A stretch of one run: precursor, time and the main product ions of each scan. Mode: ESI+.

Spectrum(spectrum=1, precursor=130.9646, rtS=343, mz_values=[86.0963, 88.0234, 95.0497, 100.0125, 100.0342, 109.0173, 111.0209, 112.0141, 113.9631, 115.9649], intensity_values=[50, 58, 47, 97, 47, 40, 100, 49, 75, 40])

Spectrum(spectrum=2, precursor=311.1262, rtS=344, mz_values=[142.9435, 149.0179, 167.1384, 169.0301, 179.1083, 198.0699, 211.2120, 212.1810, 293.1655, 311.1251], intensity_values=[41, 13, 19, 13, 12, 11, 13, 21, 17, 100])

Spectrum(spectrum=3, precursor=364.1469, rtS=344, mz_values=[127.0374, 136.9290, 154.9311, 190.9462, 197.9954, 208.9605, 225.1489, 341.1279, 359.1405, 361.1604], intensity_values=[20, 25, 21, 19, 28, 24, 28, 100, 19, 22])

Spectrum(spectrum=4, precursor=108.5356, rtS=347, mz_values=[86.0041, 86.5063, 87.0044, 87.5690, 87.8371, 98.0126, 98.5122, 98.5743], intensity_values=[25, 27, 22, 12, 20, 20, 100, 5])

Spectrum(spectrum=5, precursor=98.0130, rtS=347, mz_values=[95.5213, 96.0116, 98.0106], intensity_values=[100, 79, 69])

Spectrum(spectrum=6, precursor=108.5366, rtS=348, mz_values=[81.0323, 82.8715, 87.0025, 90.9475, 95.9940, 98.0135], intensity_values=[56, 61, 79, 100, 72, 81])

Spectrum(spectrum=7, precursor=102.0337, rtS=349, mz_values=[79.0179, 79.9338, 88.0223, 97.0271], intensity_values=[100, 11, 69, 33])

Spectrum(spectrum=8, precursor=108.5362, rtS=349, mz_values=[87.5318, 89.9531, 97.5165, 98.0126, 98.5111, 99.5002, 100.2650], intensity_values=[44, 25, 32, 27, 100, 12, 10])

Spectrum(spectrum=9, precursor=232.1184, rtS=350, mz_values=[87.0396, 113.9645, 113.9815, 153.1621, 172.0986, 186.0760, 195.9050, 213.1871, 213.9245, 217.0327], intensity_values=[19, 23, 15, 21, 100, 18, 18, 22, 22, 18])

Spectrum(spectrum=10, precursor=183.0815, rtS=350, mz_values=[105.0345, 113.9624, 125.9888, 143.9584, 148.9768, 150.0098, 151.0243, 159.9707, 161.9717, 183.0799], intensity_values=[34, 29, 23, 23, 27, 29, 22, 100, 24, 63])

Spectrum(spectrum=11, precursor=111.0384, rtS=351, mz_values=[80.0226, 88.0227, 97.0114, 97.0271, 97.9968, 99.0134, 100.0303, 102.0324, 108.9634, 111.0421], intensity_values=[39, 87, 34, 100, 31, 50, 72, 36, 45, 40])

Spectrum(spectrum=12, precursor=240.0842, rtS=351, mz_values=[85.1013, 111.0945, 113.9814, 129.0484, 130.9682, 172.0910, 198.9074, 231.1905, 240.0822], intensity_values=[56, 62, 42, 50, 42, 27, 30, 52, 100])

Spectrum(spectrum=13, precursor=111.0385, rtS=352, mz_values=[77.9976, 87.0025, 88.0231, 88.0924, 88.9997, 91.0214, 97.0271, 99.0212, 99.9944, 106.0162], intensity_values=[43, 32, 100, 22, 29, 29, 28, 39, 11, 38])

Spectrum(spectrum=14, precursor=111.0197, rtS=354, mz_values=[87.0021, 88.0234, 97.0281, 98.9377, 99.0089], intensity_values=[78, 65, 100, 20, 74])

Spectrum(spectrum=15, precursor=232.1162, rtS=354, mz_values=[81.9169, 87.0432, 130.0847, 156.0043, 160.1179, 172.0931, 182.0842, 186.9881, 192.1115, 214.0062], intensity_values=[25, 89, 40, 38, 33, 100, 33, 26, 38, 52])

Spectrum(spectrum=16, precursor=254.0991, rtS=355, mz_values=[83.0887, 111.0797, 129.0912, 133.0878, 135.1159, 172.0966, 194.0838, 195.1181, 231.0392, 254.1024], intensity_values=[27, 28, 28, 26, 28, 100, 28, 28, 26, 43])

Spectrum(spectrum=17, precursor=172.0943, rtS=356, mz_values=[89.9398, 112.0729, 114.0217, 115.0727, 130.9682, 131.9277, 148.9771, 154.0958, 155.1092, 172.0935], intensity_values=[45, 32, 53, 42, 44, 32, 100, 56, 43, 55])

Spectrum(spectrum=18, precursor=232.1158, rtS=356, mz_values=[87.0655, 95.0846, 123.1025, 145.9543, 172.0968, 172.1196, 173.0912, 185.9620, 191.0164, 217.1408], intensity_values=[52, 38, 30, 62, 100, 34, 40, 37, 44, 45])

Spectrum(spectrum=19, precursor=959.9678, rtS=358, mz_values=[141.9262, 318.2775, 421.3346, 437.2996, 620.0859, 677.4396, 740.9291, 772.7949, 958.0324, 959.9667], intensity_values=[34, 34, 100, 44, 32, 31, 33, 31, 33, 74])

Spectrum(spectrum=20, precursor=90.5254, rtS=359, mz_values=[79.0176, 79.1253, 88.0229], intensity_values=[85, 29, 100])

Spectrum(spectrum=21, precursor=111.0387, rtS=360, mz_values=[88.0197, 97.0290], intensity_values=[87, 100])

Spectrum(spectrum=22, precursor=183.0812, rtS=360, mz_values=[89.9380, 102.9581, 105.0355, 112.9565, 132.9664, 141.9594, 149.0252, 149.9853, 160.0300, 177.9729], intensity_values=[58, 42, 100, 54, 48, 68, 82, 66, 65, 55])

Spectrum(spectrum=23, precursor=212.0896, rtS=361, mz_values=[82.0302, 85.0646, 130.0853, 146.9647, 151.9368, 152.0593, 157.0264, 167.0510, 176.9306, 208.0861], intensity_values=[100, 75, 98, 92, 91, 63, 61, 91, 61, 92])

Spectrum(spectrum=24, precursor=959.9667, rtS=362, mz_values=[185.0793, 220.9982, 223.1430, 314.1794, 355.9207, 421.3271, 701.0018, 825.8939, 955.9230, 959.9556], intensity_values=[24, 23, 25, 25, 32, 29, 24, 27, 28, 100])

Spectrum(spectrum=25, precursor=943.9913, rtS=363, mz_values=[135.1137, 182.1272, 298.2899, 321.1343, 372.1878, 486.2631, 498.3394, 588.7565, 672.9561, 943.9874], intensity_values=[20, 14, 15, 15, 17, 16, 20, 15, 20, 100])

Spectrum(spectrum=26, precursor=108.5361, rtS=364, mz_values=[79.0193, 87.0025, 97.0251], intensity_values=[100, 84, 92])

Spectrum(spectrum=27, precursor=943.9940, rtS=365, mz_values=[286.9900, 290.9098, 430.1952, 483.1731, 493.2403, 508.1367, 624.2759, 743.0355, 896.0202, 943.9958], intensity_values=[12, 11, 11, 15, 12, 13, 14, 14, 12, 100])

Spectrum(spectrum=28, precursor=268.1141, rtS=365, mz_values=[109.1066, 163.0734, 163.1431, 172.0910, 180.0220, 186.1105, 220.1686, 235.1486, 257.0573, 268.1158], intensity_values=[50, 55, 51, 48, 67, 99, 55, 53, 66, 100])

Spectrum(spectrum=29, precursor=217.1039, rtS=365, mz_values=[79.9781, 109.0256, 172.9657, 173.1331, 176.9722, 188.1207, 193.0052, 199.1653, 211.1022, 217.1076], intensity_values=[38, 37, 24, 31, 33, 39, 30, 39, 30, 100])

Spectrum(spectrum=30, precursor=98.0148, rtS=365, mz_values=[86.5007, 86.9913, 95.5096], intensity_values=[100, 96, 55])

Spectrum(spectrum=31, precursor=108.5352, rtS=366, mz_values=[95.5096, 96.2298, 97.5124, 98.0122, 98.1760, 98.5120, 99.5168], intensity_values=[28, 18, 51, 44, 13, 100, 32])

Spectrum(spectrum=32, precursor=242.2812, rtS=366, mz_values=[93.0717, 97.0976, 105.0299, 133.8872, 168.0572, 182.1057, 209.9744, 217.0853, 226.1224, 242.2845], intensity_values=[35, 37, 32, 25, 39, 27, 29, 22, 41, 100])

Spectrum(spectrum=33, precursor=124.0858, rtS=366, mz_values=[93.0103, 108.1287, 110.0701, 124.0847], intensity_values=[15, 9, 12, 100])

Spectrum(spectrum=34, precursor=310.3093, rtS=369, mz_values=[123.0805, 135.1183, 166.1531, 169.1879, 197.2232, 230.8641, 258.8645, 259.8569, 292.2949, 293.2405], intensity_values=[79, 89, 79, 91, 80, 86, 89, 100, 84, 98])

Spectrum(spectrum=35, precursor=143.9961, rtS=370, mz_values=[84.9602, 103.9540, 121.9634, 122.0198, 125.9843, 131.9620], intensity_values=[22, 32, 100, 30, 30, 24])

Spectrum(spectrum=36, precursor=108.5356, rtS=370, mz_values=[87.0025, 89.9379, 97.0251, 98.0145], intensity_values=[100, 66, 94, 88])

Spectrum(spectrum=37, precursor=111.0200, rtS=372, mz_values=[88.0228, 97.0290, 99.0119, 100.0163, 102.0604, 109.0132], intensity_values=[52, 47, 100, 51, 16, 57])

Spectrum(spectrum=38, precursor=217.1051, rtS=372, mz_values=[80.9464, 82.9456, 135.0651, 148.9791, 158.9755, 159.1159, 160.0827, 167.9876, 194.9794, 217.1013], intensity_values=[46, 41, 17, 53, 38, 36, 32, 28, 57, 100])

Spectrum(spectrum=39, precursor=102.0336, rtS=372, mz_values=[79.0157, 81.8863, 82.9855, 88.0213, 91.0271, 97.0327], intensity_values=[100, 12, 7, 73, 33, 30])

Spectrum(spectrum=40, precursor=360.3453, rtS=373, mz_values=[114.9470, 132.8954, 163.0391, 196.0775, 260.1583, 263.8038, 311.3775, 324.3190, 342.3344, 360.3507], intensity_values=[26, 25, 34, 27, 29, 37, 29, 27, 24, 100])

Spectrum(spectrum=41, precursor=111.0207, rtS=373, mz_values=[79.0193, 87.0025, 89.0222, 97.0134, 97.0305, 97.9536, 99.0122, 99.0446, 100.1257, 106.0142], intensity_values=[63, 46, 42, 34, 100, 34, 86, 11, 13, 51])

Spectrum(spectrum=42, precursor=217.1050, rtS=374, mz_values=[136.0048, 147.0902, 153.9923, 158.0820, 159.8440, 172.0989, 201.1341], intensity_values=[63, 30, 63, 93, 39, 100, 53])

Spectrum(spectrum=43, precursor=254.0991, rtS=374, mz_values=[81.0699, 125.0978, 172.0974, 175.1057, 176.9678, 194.0691, 205.9953, 236.9384, 239.1436, 254.0992], intensity_values=[19, 20, 100, 25, 21, 25, 16, 19, 32, 53])

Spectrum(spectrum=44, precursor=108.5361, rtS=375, mz_values=[87.0080, 89.5086, 91.3043, 97.0290, 97.5251, 98.5113, 99.4129], intensity_values=[23, 34, 29, 31, 29, 100, 17])

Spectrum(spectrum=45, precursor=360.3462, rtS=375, mz_values=[90.0549, 163.0695, 306.3083, 313.0951, 320.1589, 324.3326, 325.3839, 342.3306, 343.3575, 360.3482], intensity_values=[39, 35, 30, 37, 33, 35, 30, 25, 27, 100])

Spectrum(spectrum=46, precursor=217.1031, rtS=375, mz_values=[133.9217, 140.9852, 158.0784, 161.0198, 176.9678, 181.0610, 217.1055], intensity_values=[55, 46, 57, 44, 44, 48, 100])

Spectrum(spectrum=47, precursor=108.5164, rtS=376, mz_values=[96.0075, 98.0127], intensity_values=[16, 100])

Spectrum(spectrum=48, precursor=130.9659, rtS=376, mz_values=[95.0865, 97.0094, 97.0273, 98.0144, 107.0194, 110.0179, 111.0185, 113.9632, 114.0599, 115.9661], intensity_values=[52, 52, 56, 38, 63, 94, 100, 46, 43, 44])

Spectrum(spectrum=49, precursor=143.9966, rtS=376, mz_values=[84.9611, 86.0612, 88.0196, 103.9569, 117.1569, 121.9664, 125.9842, 127.0844], intensity_values=[96, 67, 68, 81, 35, 72, 41, 100])

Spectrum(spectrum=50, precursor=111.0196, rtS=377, mz_values=[79.0156, 87.0037, 88.0308, 96.0114, 97.0309, 98.0262, 99.0148, 100.0120, 100.0302, 109.0401], intensity_values=[54, 81, 60, 61, 87, 91, 82, 67, 100, 66])

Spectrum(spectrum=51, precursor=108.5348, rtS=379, mz_values=[86.0040, 89.5029, 89.5631, 98.0133, 98.5127], intensity_values=[41, 27, 31, 37, 100])

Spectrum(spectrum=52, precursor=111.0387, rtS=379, mz_values=[79.0174, 82.0194, 87.0039, 88.0233, 96.0056, 97.0270, 99.0139, 100.0103, 104.9463, 109.0193], intensity_values=[52, 63, 67, 55, 51, 58, 59, 100, 31, 58])

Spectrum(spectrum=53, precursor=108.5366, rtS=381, mz_values=[87.0062, 89.9587, 90.9475, 97.0290, 98.0144, 104.0178], intensity_values=[69, 28, 29, 63, 100, 50])

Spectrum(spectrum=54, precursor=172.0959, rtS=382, mz_values=[89.9398, 125.9620, 130.9625, 131.9529, 135.0744, 148.9731, 149.9415, 154.9781, 155.1031, 172.0967], intensity_values=[54, 44, 42, 30, 33, 86, 42, 44, 35, 100])

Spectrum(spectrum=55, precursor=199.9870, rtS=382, mz_values=[80.9446, 111.0924, 128.9513, 147.0829, 155.0895, 158.9622, 158.9714, 159.9671, 176.9715, 179.1429], intensity_values=[32, 28, 100, 36, 28, 26, 41, 29, 77, 28])

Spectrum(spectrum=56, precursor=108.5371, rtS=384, mz_values=[87.0062, 98.0145, 99.1198, 99.9488, 100.0223], intensity_values=[95, 100, 32, 85, 78])

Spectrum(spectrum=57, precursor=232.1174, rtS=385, mz_values=[163.0975, 172.0728, 172.0945, 172.1223, 173.0599, 173.1017, 191.9628, 192.9639, 199.0700, 213.9132], intensity_values=[48, 39, 100, 56, 35, 47, 50, 38, 46, 56])

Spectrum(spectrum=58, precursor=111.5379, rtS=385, mz_values=[88.0253, 89.0222, 97.0288, 98.0263, 99.0129, 100.0124, 108.8535], intensity_values=[100, 99, 79, 99, 72, 35, 12])

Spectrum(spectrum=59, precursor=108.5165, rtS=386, mz_values=[86.5044, 87.0043, 89.5049, 95.5096, 98.0165, 98.2981, 98.5091, 98.5861, 104.2795], intensity_values=[33, 28, 9, 100, 22, 13, 28, 5, 14])

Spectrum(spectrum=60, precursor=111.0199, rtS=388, mz_values=[78.9963, 79.0139, 80.9911, 88.0010, 88.0197, 96.0056, 97.0133, 99.0228, 102.0343, 109.0194], intensity_values=[44, 79, 100, 75, 56, 74, 73, 92, 95, 92])

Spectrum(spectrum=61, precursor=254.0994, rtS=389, mz_values=[87.0465, 98.0086, 109.9721, 172.0963, 194.0762, 201.9270, 207.2268, 213.9220, 232.9287, 254.1021], intensity_values=[55, 53, 51, 100, 79, 40, 41, 48, 40, 62])

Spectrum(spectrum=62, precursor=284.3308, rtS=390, mz_values=[89.0616, 110.0681, 125.0400, 125.1334, 185.1660, 208.0145, 215.2003, 244.2398, 265.9131, 284.3323], intensity_values=[9, 8, 13, 9, 10, 8, 8, 8, 9, 100])

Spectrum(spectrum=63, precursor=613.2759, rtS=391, mz_values=[240.0699, 278.9414, 297.0689, 301.1414, 304.9774, 336.1248, 336.1685, 342.6581, 548.1308, 611.3258], intensity_values=[38, 38, 40, 100, 44, 46, 38, 44, 44, 38])

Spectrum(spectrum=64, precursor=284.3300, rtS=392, mz_values=[81.0716, 85.1031, 153.1300, 155.1043, 194.9544, 238.9499, 249.2200, 267.2646, 282.8093, 284.3322], intensity_values=[9, 8, 8, 9, 8, 8, 8, 8, 8, 100])

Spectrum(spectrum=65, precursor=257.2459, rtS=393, mz_values=[103.0766, 129.0867, 158.9303, 173.1566, 189.0707, 189.8587, 215.9181, 227.0619, 233.0439, 248.8969], intensity_values=[93, 70, 69, 36, 84, 82, 55, 88, 57, 100])

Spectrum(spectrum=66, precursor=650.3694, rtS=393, mz_values=[160.9466, 268.1201, 297.2093, 319.9028, 339.1574, 340.1556, 355.1298, 369.0152, 371.1656, 406.7416], intensity_values=[16, 24, 17, 16, 100, 23, 17, 20, 16, 18])

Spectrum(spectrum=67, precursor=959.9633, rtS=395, mz_values=[178.1598, 293.9183, 294.2114, 365.1153, 448.2295, 449.3645, 500.2451, 810.1678, 910.8864, 959.9581], intensity_values=[49, 52, 43, 49, 42, 81, 47, 44, 45, 100])

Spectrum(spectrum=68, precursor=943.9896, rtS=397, mz_values=[137.0314, 325.3230, 339.2407, 439.1474, 449.3624, 575.1327, 595.3203, 851.8893, 899.7136, 943.9942], intensity_values=[24, 22, 30, 26, 23, 23, 24, 27, 22, 100])

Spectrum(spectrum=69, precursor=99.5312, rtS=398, mz_values=[79.0175, 87.0067, 88.0234, 97.0279], intensity_values=[41, 67, 100, 46])

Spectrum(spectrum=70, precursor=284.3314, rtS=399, mz_values=[107.0915, 125.0911, 139.1173, 139.1455, 154.1280, 167.1744, 209.2032, 249.2232, 265.2539, 284.3302], intensity_values=[23, 19, 17, 18, 18, 17, 18, 17, 20, 100])

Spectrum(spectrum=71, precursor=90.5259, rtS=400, mz_values=[79.0175, 84.5502, 88.0235, 90.5234], intensity_values=[44, 5, 100, 53])

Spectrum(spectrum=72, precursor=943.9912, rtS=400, mz_values=[149.0956, 212.0855, 344.8585, 599.8981, 644.8114, 657.3349, 865.2281, 881.0526, 916.6915, 943.9911], intensity_values=[23, 20, 17, 27, 19, 19, 21, 19, 18, 100])

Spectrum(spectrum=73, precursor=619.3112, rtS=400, mz_values=[162.9401, 337.1971, 403.8324, 413.9903, 499.3513, 501.3929, 542.4258, 570.8312, 617.3863, 619.3083], intensity_values=[17, 22, 21, 19, 38, 21, 18, 24, 19, 100])

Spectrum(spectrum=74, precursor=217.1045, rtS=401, mz_values=[129.9804, 158.0856, 158.9679, 171.0390, 173.0860, 194.9793, 198.0922, 199.0615, 201.1847, 217.1048], intensity_values=[24, 24, 28, 20, 22, 24, 15, 23, 12, 100])

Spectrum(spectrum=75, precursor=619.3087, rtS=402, mz_values=[120.9942, 141.0678, 151.9417, 170.2107, 290.0119, 330.2029, 485.2771, 539.4988, 616.8328, 619.3058], intensity_values=[18, 19, 21, 19, 18, 19, 21, 18, 17, 100])

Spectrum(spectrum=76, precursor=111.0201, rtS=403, mz_values=[79.0157, 87.0024, 88.0196, 99.0168, 100.0302, 109.0213, 111.0210], intensity_values=[72, 77, 29, 88, 96, 100, 95])

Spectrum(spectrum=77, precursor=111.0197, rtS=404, mz_values=[87.0024, 88.0261, 91.0252, 99.0149, 99.0801, 100.0322, 100.9548, 103.9022, 109.0197], intensity_values=[100, 76, 89, 76, 16, 49, 55, 30, 88])

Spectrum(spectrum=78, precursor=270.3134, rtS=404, mz_values=[130.0824, 130.1073, 167.0484, 171.1014, 200.0668, 231.1812, 242.1161, 250.8702, 252.9621, 270.3123], intensity_values=[20, 22, 20, 19, 21, 26, 22, 20, 20, 100])

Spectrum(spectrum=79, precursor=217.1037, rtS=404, mz_values=[80.9482, 130.0892, 158.0878, 173.0859, 176.0908, 187.0560, 187.0887, 194.9793, 201.0972, 217.1059], intensity_values=[42, 57, 61, 54, 70, 53, 56, 49, 42, 100])

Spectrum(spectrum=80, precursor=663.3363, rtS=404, mz_values=[153.1349, 200.8971, 309.1188, 337.1129, 373.8154, 416.2784, 476.1504, 525.1342, 617.0944, 663.3297], intensity_values=[43, 51, 53, 46, 48, 51, 48, 43, 44, 100])

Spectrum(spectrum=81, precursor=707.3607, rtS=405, mz_values=[131.0865, 177.1105, 245.1414, 261.1787, 328.8533, 333.1644, 382.1479, 419.2526, 603.3546, 707.3601], intensity_values=[32, 36, 29, 32, 30, 32, 29, 38, 33, 100])

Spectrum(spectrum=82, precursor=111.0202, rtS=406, mz_values=[79.0210, 87.0061, 88.0196, 88.9884, 89.0803, 97.0290, 98.0085, 100.0322, 101.0088, 109.1460], intensity_values=[100, 85, 59, 27, 44, 61, 76, 74, 80, 25])

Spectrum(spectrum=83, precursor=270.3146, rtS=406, mz_values=[130.0847, 135.0027, 167.1075, 203.0697, 211.9521, 220.9922, 230.1215, 246.0448, 255.2436, 270.3122], intensity_values=[44, 26, 25, 40, 22, 26, 23, 21, 23, 100])

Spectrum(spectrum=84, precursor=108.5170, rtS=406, mz_values=[85.6596, 90.9474, 98.5105], intensity_values=[51, 38, 100])

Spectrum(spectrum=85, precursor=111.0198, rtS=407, mz_values=[87.0025, 87.9992, 88.0234, 95.0110, 97.0231, 99.0129, 100.8750, 109.0163], intensity_values=[21, 42, 100, 31, 37, 16, 20, 38])

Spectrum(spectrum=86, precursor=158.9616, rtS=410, mz_values=[90.9645, 100.1098, 101.0028, 128.9491, 141.0914, 146.9600, 158.9629], intensity_values=[18, 41, 23, 43, 37, 100, 36])

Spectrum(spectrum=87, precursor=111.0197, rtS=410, mz_values=[79.0175, 84.9454, 88.0215, 89.0034, 97.0295, 98.0066, 99.9467, 106.0162], intensity_values=[43, 68, 99, 84, 92, 88, 100, 86])

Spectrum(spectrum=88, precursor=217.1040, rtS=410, mz_values=[135.9314, 156.0167, 157.1012, 158.0807, 159.0782, 167.1256, 172.0910, 175.0793, 177.0127, 217.1022], intensity_values=[55, 47, 51, 35, 39, 29, 35, 31, 40, 100])

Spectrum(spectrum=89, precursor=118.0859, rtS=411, mz_values=[99.0010, 99.9467, 100.0262, 101.0568, 114.9704, 118.0844], intensity_values=[22, 18, 19, 17, 9, 100])

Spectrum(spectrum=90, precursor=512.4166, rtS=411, mz_values=[106.0653, 115.1111, 133.0902, 154.0934, 199.1288, 244.1061, 257.2438, 413.2180, 495.3850, 507.9798], intensity_values=[50, 56, 100, 56, 62, 60, 74, 62, 90, 50])

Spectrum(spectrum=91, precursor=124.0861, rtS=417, mz_values=[109.0339, 124.0865], intensity_values=[17, 100])

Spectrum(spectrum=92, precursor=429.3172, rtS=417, mz_values=[125.0933, 158.9629, 172.0648, 259.1394, 267.8354, 270.1404, 324.3217, 326.3274, 427.3794, 429.3135], intensity_values=[24, 22, 26, 39, 32, 25, 37, 25, 25, 100])

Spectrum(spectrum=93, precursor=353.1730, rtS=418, mz_values=[162.9577, 245.0698, 248.0226, 259.2674, 271.1542, 276.2848, 303.0292, 309.3425, 349.3171, 353.1729], intensity_values=[22, 23, 24, 21, 29, 26, 24, 22, 31, 100])

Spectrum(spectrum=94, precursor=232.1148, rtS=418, mz_values=[117.9630, 172.0959, 183.9101, 187.9652, 189.1171], intensity_values=[62, 100, 42, 26, 18])

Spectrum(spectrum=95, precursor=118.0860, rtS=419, mz_values=[116.9719, 117.9674, 118.0602, 118.0857], intensity_values=[22, 17, 27, 100])

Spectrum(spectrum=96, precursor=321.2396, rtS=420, mz_values=[97.0662, 151.0389, 237.8480, 265.0740, 276.1329, 284.8220, 303.9158, 319.2276, 319.2560, 321.2357], intensity_values=[46, 49, 35, 35, 43, 39, 46, 37, 49, 100])

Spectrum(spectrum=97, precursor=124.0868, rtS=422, mz_values=[79.0156, 79.0881, 88.0252, 100.0321, 124.0849], intensity_values=[17, 4, 15, 16, 100])

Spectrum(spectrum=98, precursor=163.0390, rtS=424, mz_values=[105.0645, 119.0472, 146.0240, 163.0389], intensity_values=[5, 41, 7, 100])

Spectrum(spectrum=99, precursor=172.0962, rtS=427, mz_values=[113.1086, 114.0599, 116.9741, 127.9891, 130.9636, 134.0367, 148.9695, 172.0926], intensity_values=[64, 59, 22, 60, 58, 57, 67, 100])

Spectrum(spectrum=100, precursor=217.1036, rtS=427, mz_values=[85.0829, 128.9558, 136.0882, 158.0771, 172.0988, 217.1030], intensity_values=[16, 38, 26, 39, 49, 100])

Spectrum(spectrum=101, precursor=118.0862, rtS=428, mz_values=[118.0840, 118.1230, 118.1489], intensity_values=[100, 32, 3])

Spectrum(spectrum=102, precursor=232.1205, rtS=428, mz_values=[87.0396, 111.1154, 139.9863, 171.0989, 172.0955, 173.0965, 185.0254, 211.9176, 215.0545], intensity_values=[39, 42, 24, 37, 100, 38, 19, 26, 37])

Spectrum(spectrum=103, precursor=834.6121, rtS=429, mz_values=[147.0396, 179.1057, 261.0986, 325.2119, 335.2325, 427.2154, 621.0865, 647.6667, 765.4023, 834.6087], intensity_values=[88, 68, 59, 60, 60, 76, 63, 100, 64, 75])

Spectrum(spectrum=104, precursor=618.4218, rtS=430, mz_values=[131.0706, 158.9605, 253.0350, 314.9693, 388.7438, 396.9865, 494.0177, 603.2183, 616.4728, 618.4194], intensity_values=[80, 67, 71, 85, 67, 84, 80, 67, 100, 90])

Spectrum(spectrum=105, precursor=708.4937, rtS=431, mz_values=[126.1026, 178.0855, 214.0819, 254.0954, 354.8003, 651.4054, 691.3038, 705.5303, 706.1727, 708.4917], intensity_values=[52, 54, 44, 52, 40, 43, 40, 49, 40, 100])

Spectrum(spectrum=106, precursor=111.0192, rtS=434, mz_values=[88.0234, 89.0015, 91.0366, 97.0076], intensity_values=[93, 100, 21, 84])

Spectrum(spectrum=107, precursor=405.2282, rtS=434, mz_values=[90.9740, 201.1706, 257.2166, 304.2937, 325.2046, 325.2709, 325.3264, 326.2793, 364.1776, 369.2444], intensity_values=[14, 21, 12, 13, 17, 100, 21, 21, 13, 15])

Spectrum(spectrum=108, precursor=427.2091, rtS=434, mz_values=[133.0879, 229.0433, 254.0383, 267.2340, 299.3482, 310.0423, 341.1068, 372.1570, 410.8091, 427.2097], intensity_values=[14, 14, 14, 16, 19, 18, 16, 14, 16, 100])

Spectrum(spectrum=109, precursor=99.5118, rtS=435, mz_values=[88.0197, 97.0075, 99.5123], intensity_values=[91, 94, 100])

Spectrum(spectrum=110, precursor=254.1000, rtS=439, mz_values=[111.1175, 126.9590, 133.0856, 158.0820, 172.0981, 195.0655, 213.0419, 221.1638, 237.1343, 254.1023], intensity_values=[19, 26, 25, 17, 65, 16, 18, 26, 20, 100])

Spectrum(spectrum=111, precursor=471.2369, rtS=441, mz_values=[185.9919, 231.1421, 254.1004, 286.7410, 322.8251, 390.2935, 391.3428, 425.3233, 442.0223, 471.2363], intensity_values=[9, 11, 10, 12, 12, 10, 14, 10, 10, 100])

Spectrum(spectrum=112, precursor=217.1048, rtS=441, mz_values=[112.0793, 139.1150, 150.0608, 158.0795, 175.1031, 184.0855, 184.1125, 189.1391, 192.9445, 217.1017], intensity_values=[34, 40, 34, 35, 39, 42, 43, 34, 48, 100])

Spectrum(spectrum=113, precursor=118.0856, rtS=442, mz_values=[87.0452, 118.0865], intensity_values=[63, 100])

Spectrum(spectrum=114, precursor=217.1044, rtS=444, mz_values=[133.9355, 135.0698, 135.9445, 156.9617, 194.9822, 199.1177, 217.1053], intensity_values=[46, 32, 35, 30, 28, 26, 100])

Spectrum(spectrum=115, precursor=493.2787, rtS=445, mz_values=[313.2112, 353.2593, 378.8173, 413.3219, 414.3293, 417.3298, 440.8904, 446.1864, 451.3749, 467.2095], intensity_values=[12, 11, 11, 100, 39, 10, 10, 16, 12, 10])

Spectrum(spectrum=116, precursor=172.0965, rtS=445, mz_values=[85.0646, 87.0433, 101.0568, 130.9666, 148.9753], intensity_values=[100, 81, 75, 78, 100])

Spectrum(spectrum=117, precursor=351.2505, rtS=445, mz_values=[101.0428, 151.0951, 212.0854, 228.0666, 233.2048, 254.0827, 287.1099, 313.2969, 334.2758, 351.2543], intensity_values=[73, 82, 70, 86, 95, 83, 76, 100, 71, 89])

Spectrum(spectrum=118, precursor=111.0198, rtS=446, mz_values=[79.0140, 86.9432, 87.9656, 89.0034, 92.0351, 97.0271, 98.0027, 100.0114, 109.0175, 111.0185], intensity_values=[62, 65, 73, 75, 77, 56, 73, 73, 85, 100])

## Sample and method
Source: Homo sapiens
Mass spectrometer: maXis
Run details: time: week 0; material: skin swab, Foot; method: C18 positive ESI, maXis Q-TOF; clinical group: healthy; treatment: personal products before study
Data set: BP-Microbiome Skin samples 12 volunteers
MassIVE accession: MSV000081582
